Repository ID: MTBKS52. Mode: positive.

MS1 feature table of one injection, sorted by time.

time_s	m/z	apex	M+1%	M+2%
795	143.961	6.2e1	-	-
795	109.021	6.1e0	-	-
797	187.971	1.1e1	-	-
797	159.993	8.9e0	-	-
797	450.400	5.1e0	-	-
798	112.519	4.1e1	-	-
798	126.968	1.1e1	-	-
799	128.960	1.3e1	-	-
800	100.510	7.0e1	-	-
800	243.883	3.3e1	-	-
800	112.695	6.1e0	-	-
801	114.016	1.1e1	-	-
802	143.957	5.9e1	-	-
802	101.069	3.4e1	-	-
802	155.981	1.1e1	-	-
802	138.973	1.6e1	-	-
802	101.508	9.1e0	-	-
802	102.018	5.9e0	-	-
803	130.963	1.6e1	-	-
803	152.979	6.1e0	-	-
803	453.812	5.1e0	-	-
803	100.011	2.0e1	-	-
804	113.017	4.8e1	-	-
804	146.977	9.1e0	-	-
805	100.512	6.7e1	-	-
805	137.968	1.4e1	-	-
805	101.075	3.7e1	-	-
805	145.961	3.0e1	-	-
805	119.016	1.0e1	-	-
806	156.976	1.7e1	-	-
807	221.998	6.1e0	-	-
807	154.971	7.5e1	-	-
807	158.008	1.2e1	-	-
808	172.953	6.1e0	-	-
808	110.518	1.7e1	-	-
809	715.190	5.1e0	-	-
809	142.956	1.0e1	-	-
810	165.987	4.0e1	-	-
810	536.518	1.5e1	-	-
810	128.954	9.1e0	-	-
810	183.957	1.5e1	-	-
811	113.963	3.0e1	-	-
811	113.016	4.0e1	-	-
811	172.963	5.8e0	-	-
812	115.969	1.4e1	-	-
812	125.967	1.7e1	-	-
813	111.523	8.3e1	-	-
813	158.969	6.3e1	-	-
813	141.000	5.3e1	-	-
813	188.977	1.1e1	-	-
814	149.963	8.8e0	-	-
814	142.953	6.1e0	-	-
814	114.017	1.7e1	-	-
815	143.963	7.2e1	-	-
815	108.022	1.1e1	-	-
815	618.564	8.4e0	-	-
816	112.521	5.4e1	-	-
816	140.951	1.8e1	-	-
816	128.957	8.1e0	-	-
817	110.019	7.9e1	-	-
817	487.342	1.8e1	-	-
817	893.441	8.1e0	-	-
817	153.989	6.8e0	-	-
818	149.951	1.1e1	-	-
818	125.989	7.1e0	-	-
819	594.606	1.3e1	-	-
819	560.516	1.1e1	-	-
819	284.911	3.2e1	-	-
820	139.989	6.4e1	-	-
820	113.020	4.9e1	-	-
820	512.486	8.1e0	-	-
820	140.955	2.3e1	-	-
820	608.626	9.8e0	-	-
821	124.959	1.0e1	-	-
821	114.008	8.4e0	-	-
821	554.578	8.1e0	-	-
821	146.974	8.7e0	-	-
822	100.015	1.7e1	-	-
822	504.451	1.2e1	-	-
822	555.535	7.1e0	-	-
822	144.975	2.0e1	-	-
822	595.595	1.0e1	-	-
822	196.993	7.1e0	-	-
823	154.972	7.3e1	-	-
823	225.989	9.1e0	-	-
824	165.988	3.2e1	-	-
824	125.977	1.5e1	-	-
824	355.259	1.1e1	-	-
824	119.012	7.6e0	-	-
824	574.511	6.1e0	-	-
824	156.987	1.6e1	-	-
824	137.965	1.3e1	-	-
825	195.999	4.2e1	-	-
825	158.967	5.0e1	-	-
826	125.965	1.6e1	-	-
826	151.981	1.1e1	-	-
826	109.020	7.1e0	-	-
826	112.521	5.3e1	-	-
827	110.525	1.6e1	-	-
827	927.209	7.1e0	-	-
